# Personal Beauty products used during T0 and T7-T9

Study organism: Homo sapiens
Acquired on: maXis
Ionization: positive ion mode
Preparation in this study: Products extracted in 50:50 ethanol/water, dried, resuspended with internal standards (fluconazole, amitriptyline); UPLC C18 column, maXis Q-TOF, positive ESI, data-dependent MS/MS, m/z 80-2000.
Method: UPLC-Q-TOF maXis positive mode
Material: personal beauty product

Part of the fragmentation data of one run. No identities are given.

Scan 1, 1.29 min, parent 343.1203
191.056:100 307.145:100 227.037:75 308.148:73 209.022:67 287.102:59 191.077:55 216.893:54 163.073:50 123.037:46 229.033:46 247.084:45 211.019:41 171.027:38

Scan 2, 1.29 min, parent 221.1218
154.076:100 188.112:39 134.059:38 200.105:35 158.969:32 203.085:30 112.993:27 191.058:27 210.068:26 156.072:24 160.922:15 153.933:10 141.968:9 209.768:8

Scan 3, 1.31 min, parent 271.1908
271.192:100 105.066:11 135.105:11 125.032:11 247.222:10 229.172:9 164.151:9 229.217:8 117.091:8 108.087:8 255.193:8 125.092:8 257.961:8 147.879:7

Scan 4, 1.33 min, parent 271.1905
271.188:100 135.100:23 191.057:17 264.008:16 165.161:16 212.205:16 225.195:16 240.156:14 173.999:14 242.029:14 131.083:14 255.175:14 91.053:13 229.262:12

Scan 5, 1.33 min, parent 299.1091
162.064:100 200.101:84 258.238:69 274.061:60 230.905:58 189.126:54 163.134:53 134.169:48 123.114:46 133.080:44 198.048:44 200.008:44 275.085:44 226.005:41

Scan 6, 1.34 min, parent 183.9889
159.968:100 160.076:57 163.078:54 153.064:53 117.979:49 154.076:49 141.961:44 131.981:41 165.092:40 99.972:38 156.136:37 113.960:36 167.008:36 85.072:33

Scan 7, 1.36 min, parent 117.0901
116.992:100 116.969:97

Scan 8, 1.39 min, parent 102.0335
100.037:100 79.017:76 88.024:65 89.017:63 84.957:50 97.028:44

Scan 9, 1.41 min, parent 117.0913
84.229:100

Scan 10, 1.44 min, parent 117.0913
98.955:100 117.091:71

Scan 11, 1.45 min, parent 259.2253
201.182:100 183.175:65 189.127:37 217.037:33 101.056:30 242.220:30 195.138:29 201.145:28 150.027:27 202.189:27 183.215:24 190.124:24 210.073:23 241.223:22

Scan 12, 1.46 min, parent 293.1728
293.175:100 157.082:96 157.051:75 194.943:44 271.876:38 203.096:37 158.052:36 275.259:35 100.077:33 175.057:32 179.083:32 256.927:30 277.027:30 133.064:27

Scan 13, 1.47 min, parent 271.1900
271.192:100 255.231:31 95.082:26 174.986:26 139.032:22 125.132:21 229.218:21 117.088:20 171.045:19 255.174:19 269.224:18 121.100:10

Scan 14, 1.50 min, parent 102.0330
79.022:100 88.024:71 88.039:67

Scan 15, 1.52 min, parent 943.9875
943.982:100 782.444:54 763.481:52 306.868:46 296.770:39 401.249:35 903.000:33 634.410:32 937.793:32 404.017:30 636.464:26 699.370:26 496.174:24 685.205:23

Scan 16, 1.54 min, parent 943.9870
943.986:100 290.069:27 448.175:26 379.216:26 922.001:19 276.247:19 157.084:18 546.866:18 562.801:17 474.908:17 715.396:17 874.636:17 586.090:16 345.041:12

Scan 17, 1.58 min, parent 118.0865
118.086:100 114.954:21

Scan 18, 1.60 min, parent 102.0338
79.016:100 100.034:89 97.026:87 88.020:80

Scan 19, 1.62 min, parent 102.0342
89.019:100 97.029:99 88.022:24

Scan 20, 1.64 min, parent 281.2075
281.210:100 247.913:44 238.163:40 111.080:39 185.932:36 236.916:36 241.210:35 191.060:34 189.046:32 131.035:27 90.973:27 129.092:23 211.895:23 135.115:18

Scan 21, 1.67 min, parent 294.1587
157.054:100 203.093:69 158.049:54 275.289:53 244.886:42 284.938:38 217.195:34 253.931:33 158.095:32 163.022:32 159.056:31 277.123:31 278.147:29 250.090:27

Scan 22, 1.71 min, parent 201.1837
177.978:100 159.966:84 95.084:58 125.094:50 184.990:50 176.972:46 184.166:46 167.098:45 103.074:42 89.056:41 115.037:38 133.987:34 178.961:34 160.972:30

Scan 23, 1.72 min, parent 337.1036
337.108:100 135.002:44 314.144:44 115.052:42 317.168:41 249.164:41 217.119:39 143.022:37 315.149:35 291.133:31 279.146:31 243.045:28 319.111:24 203.847:21

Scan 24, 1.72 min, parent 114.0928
114.091:100 113.026:30 113.062:21

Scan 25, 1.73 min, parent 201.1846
201.184:100 91.049:47 126.955:44 117.093:40 91.965:39 179.033:39 179.110:39 143.967:38 117.940:33 182.981:33 101.056:32 165.123:32 102.090:31 199.180:29

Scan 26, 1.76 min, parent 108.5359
86.004:100 96.005:84 98.010:71

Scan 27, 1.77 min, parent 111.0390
88.022:100 97.030:100 96.009:77 100.029:66 87.005:58 99.014:51 102.036:39

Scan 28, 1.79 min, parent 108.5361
98.510:100 89.508:67 97.512:52 97.438:44 98.004:20

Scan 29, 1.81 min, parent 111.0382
91.026:100 80.005:94 99.013:84 95.972:79 99.036:35

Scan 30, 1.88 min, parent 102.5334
88.022:100 79.018:90 97.030:53 79.912:30

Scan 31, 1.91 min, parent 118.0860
118.083:100 96.007:29 99.046:25

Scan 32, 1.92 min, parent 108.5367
98.511:100 89.506:45 97.512:44 90.946:22 98.799:9

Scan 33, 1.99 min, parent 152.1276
135.102:100 152.131:60 132.043:40 106.992:31 128.017:26 117.088:22 136.108:4

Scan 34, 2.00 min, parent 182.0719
159.969:100 141.962:65 135.083:55 113.964:48 165.089:47 156.146:46 95.086:41 117.071:40 160.967:39 140.040:38 175.984:35 165.993:34 163.937:32 112.957:30

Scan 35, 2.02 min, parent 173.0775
173.078:100 146.938:47 123.019:37 131.106:35 155.142:35 150.018:31 131.945:30 132.064:14

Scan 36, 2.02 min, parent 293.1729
157.051:100 203.088:78 157.081:52 275.258:49 179.068:48 160.068:47 107.069:46 158.055:43 196.886:40 268.025:39 277.128:37 161.061:31 276.267:31 246.906:30

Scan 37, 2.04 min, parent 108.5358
98.511:100 98.014:28 99.529:24 97.516:18 99.261:15

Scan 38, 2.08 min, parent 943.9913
943.991:100 388.928:58 448.738:56 922.025:40 522.081:40 651.782:40 168.035:39 466.978:39 810.693:37 776.200:29 819.183:24 916.745:24 746.916:23 487.726:22

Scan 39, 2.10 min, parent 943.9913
943.996:100 829.000:28 424.478:26 743.688:22 275.144:22 298.238:21 700.217:20 522.104:19 650.641:19 309.853:19 411.150:19 720.057:18 408.791:18 918.811:18

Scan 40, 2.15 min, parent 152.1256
135.104:100 117.092:68 97.063:43 83.049:40 133.951:21 126.094:19 91.054:4

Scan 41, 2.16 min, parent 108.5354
98.514:100 97.978:31 98.014:24

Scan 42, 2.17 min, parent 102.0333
79.018:100 88.024:66 91.024:55 100.033:50 97.028:40 86.940:36 97.095:18 90.893:16

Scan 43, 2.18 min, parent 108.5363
98.511:100 87.004:46 98.014:41 97.512:34 98.526:32

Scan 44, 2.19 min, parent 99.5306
97.028:100 88.024:85 82.012:83 79.016:76 87.001:26

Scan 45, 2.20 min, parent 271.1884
271.191:100 248.229:37 240.150:31 122.108:27 209.158:22 252.005:19 96.995:19 200.920:18 95.084:18 163.146:16 225.124:16 210.027:16 167.106:15 255.222:15

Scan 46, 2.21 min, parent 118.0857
118.086:100 99.048:23

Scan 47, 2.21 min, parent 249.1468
249.147:100 178.077:54 214.913:41 223.070:41 233.143:36 177.049:35 207.130:30 225.840:30 191.057:28 123.119:26 234.158:14 225.993:12

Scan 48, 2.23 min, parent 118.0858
118.087:100 91.958:52

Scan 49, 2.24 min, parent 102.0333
88.024:100 97.026:75 79.016:36 79.003:33 92.934:15

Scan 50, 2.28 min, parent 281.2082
281.206:100 228.898:27 154.079:21 229.106:21 181.162:20 224.093:18 247.244:18 169.153:17 146.057:17 260.108:17 261.996:16 224.022:15 223.047:15 225.005:14

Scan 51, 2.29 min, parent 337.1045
337.105:100 225.151:57 320.291:45 321.310:41 215.062:38 205.070:35 335.249:31 315.104:29 255.108:25 291.126:22 327.249:22 319.275:22 293.175:19

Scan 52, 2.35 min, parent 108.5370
98.510:100 87.004:81 97.514:41 91.056:35 88.607:34 101.012:21

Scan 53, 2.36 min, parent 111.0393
99.014:100 97.028:87 87.004:47 79.016:47 90.008:47 111.042:29 105.899:25 101.056:17

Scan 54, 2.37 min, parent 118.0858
118.084:100 100.024:30 107.019:24

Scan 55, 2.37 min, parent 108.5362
98.511:100 87.004:22 106.520:20 97.514:19

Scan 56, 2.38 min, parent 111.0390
99.012:100 96.010:61 111.036:33 87.004:31 97.028:31 106.034:30 101.016:26 79.023:25 99.097:5

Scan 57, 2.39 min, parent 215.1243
215.123:100 173.085:56 133.059:52 160.995:51 116.002:45 196.005:42 147.085:40 172.957:40 113.935:39 91.054:38 149.934:28 190.039:28 183.134:26

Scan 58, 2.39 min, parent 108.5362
98.512:100 90.948:40 88.508:24

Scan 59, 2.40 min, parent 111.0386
88.025:100 99.013:89 97.026:84 87.004:80 79.023:72 108.951:39

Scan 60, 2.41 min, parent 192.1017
192.101:100 135.104:75 150.090:63 107.930:59 168.982:54 117.093:52 140.028:52 167.978:48 169.973:47 145.017:41 151.944:41 175.123:31 99.075:19
